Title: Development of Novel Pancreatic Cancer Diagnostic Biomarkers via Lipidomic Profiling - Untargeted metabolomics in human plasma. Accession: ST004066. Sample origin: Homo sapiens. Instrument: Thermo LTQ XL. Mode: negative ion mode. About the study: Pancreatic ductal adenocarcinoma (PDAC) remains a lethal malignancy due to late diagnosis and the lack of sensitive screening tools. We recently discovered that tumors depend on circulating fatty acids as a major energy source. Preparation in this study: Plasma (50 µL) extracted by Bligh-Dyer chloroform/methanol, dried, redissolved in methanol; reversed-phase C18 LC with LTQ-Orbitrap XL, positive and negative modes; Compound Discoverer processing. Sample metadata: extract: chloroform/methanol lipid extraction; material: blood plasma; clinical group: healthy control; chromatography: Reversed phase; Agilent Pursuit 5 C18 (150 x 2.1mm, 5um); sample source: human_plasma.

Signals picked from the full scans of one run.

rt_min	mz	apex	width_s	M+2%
4.54	297.2	6.9e4	4	-
4.54	392.3	5.6e4	3	-
4.55	187.1	3.5e4	4	-
4.56	360.3	5.3e4	2	-
4.56	238.9	4.6e4	6	-
4.56	175.0	3.8e4	5	-
4.57	181.0	1.6e5	18	-
4.57	249.0	1.4e5	12	-
4.57	316.9	5.4e4	8	-
4.59	526.3	9.1e4	4	-
4.60	479.4	1.1e5	9	-
4.61	735.6	6.9e4	9	-
4.62	363.2	3.4e5	4	-
4.62	395.2	1.5e5	5	-
4.62	659.5	1.1e5	9	-
4.62	365.2	1.1e5	5	-
4.62	283.2	1.1e5	4	-
4.63	327.2	1.8e6	4	-
4.65	569.4	7.4e4	3	-
4.65	509.3	6.4e4	4	-
4.69	303.2	3.3e5	5	-
4.69	103.0	8.7e4	17	-
4.69	169.0	5.1e4	3	-
4.69	660.5	4.7e4	7	-
4.70	465.3	8.6e5	5	-
4.70	493.4	8.8e4	4	-
4.71	391.3	1.7e5	2	-
4.71	349.3	1.2e5	2	-
4.71	344.0	6.7e4	18	-
4.73	445.3	7.6e4	4	-
4.74	299.3	2.1e5	4	-
4.74	341.3	1.4e5	5	-
4.74	327.3	1.4e5	5	-
4.74	313.3	1.2e5	5	-
4.74	325.2	1.2e5	3	-
4.74	389.2	6.5e4	2	-
4.75	279.2	9.6e5	3	-
4.75	363.2	2.2e5	3	-
4.76	480.3	2.9e5	4	-
4.77	329.2	1.7e5	4	-
4.78	568.4	1.5e6	5	6
4.78	744.4	9.1e4	4	-
4.78	558.3	7.3e4	5	-
4.80	636.3	5.9e4	7	-
4.82	145.1	3.2e4	5	-
4.85	201.1	3.3e4	5	-
4.86	173.1	7.8e4	10	-
4.87	479.3	7.7e4	5	-
4.87	507.4	5.4e4	6	-
4.87	169.0	5.0e4	10	-
4.87	187.1	4.4e4	8	-
4.87	342.2	3.2e4	5	-
4.92	299.3	2.2e5	6	-
4.92	103.0	9.4e4	9	-
4.92	213.0	5.8e4	12	-
4.92	130.9	5.0e4	8	-
4.92	238.9	4.3e4	5	-
4.96	441.3	8.0e4	4	-
4.98	181.0	2.8e5	22	-
4.98	355.2	1.1e5	4	-
4.98	313.3	6.9e4	6	-
4.98	521.4	5.9e4	6	-
4.99	255.2	4.3e5	4	-
4.99	301.2	9.8e4	2	-
5.01	249.0	2.8e5	21	-
5.01	316.9	1.4e5	20	-
5.01	325.3	7.1e4	4	-
5.04	113.0	1.0e6	12	-
5.06	331.3	1.8e5	4	-
5.06	493.3	1.3e5	8	-
5.06	317.2	1.3e5	5	-
5.06	369.3	1.1e5	13	-
5.06	507.4	5.8e4	6	-
5.07	281.2	1.8e6	4	-
5.07	327.3	2.9e5	4	-
5.07	341.3	1.6e5	12	-
5.07	355.3	1.3e5	13	-
5.07	563.5	8.9e4	2	-
5.08	381.2	8.8e4	5	-
5.08	425.4	7.4e4	3	-
5.08	383.4	7.3e4	12	-
5.09	397.4	1.7e5	4	-
5.09	297.2	1.4e5	4	-
5.11	393.3	2.0e5	4	-
5.11	395.3	6.6e4	3	-
5.13	334.3	1.1e5	4	-
5.15	293.2	3.5e4	4	-
5.16	337.3	8.9e4	3	-
5.17	173.1	1.1e5	21	-
5.17	201.1	4.4e4	3	-
5.18	103.0	1.0e5	13	-
5.18	187.1	5.6e4	21	-
5.21	346.2	5.9e5	6	-
5.21	238.9	6.1e4	9	-
5.22	564.3	6.2e5	6	7
5.22	377.3	1.1e5	5	-
5.22	387.3	5.0e4	3	-
5.22	170.9	3.8e4	4	-
5.24	130.0	3.3e4	6	-
5.27	465.3	4.6e4	10	-
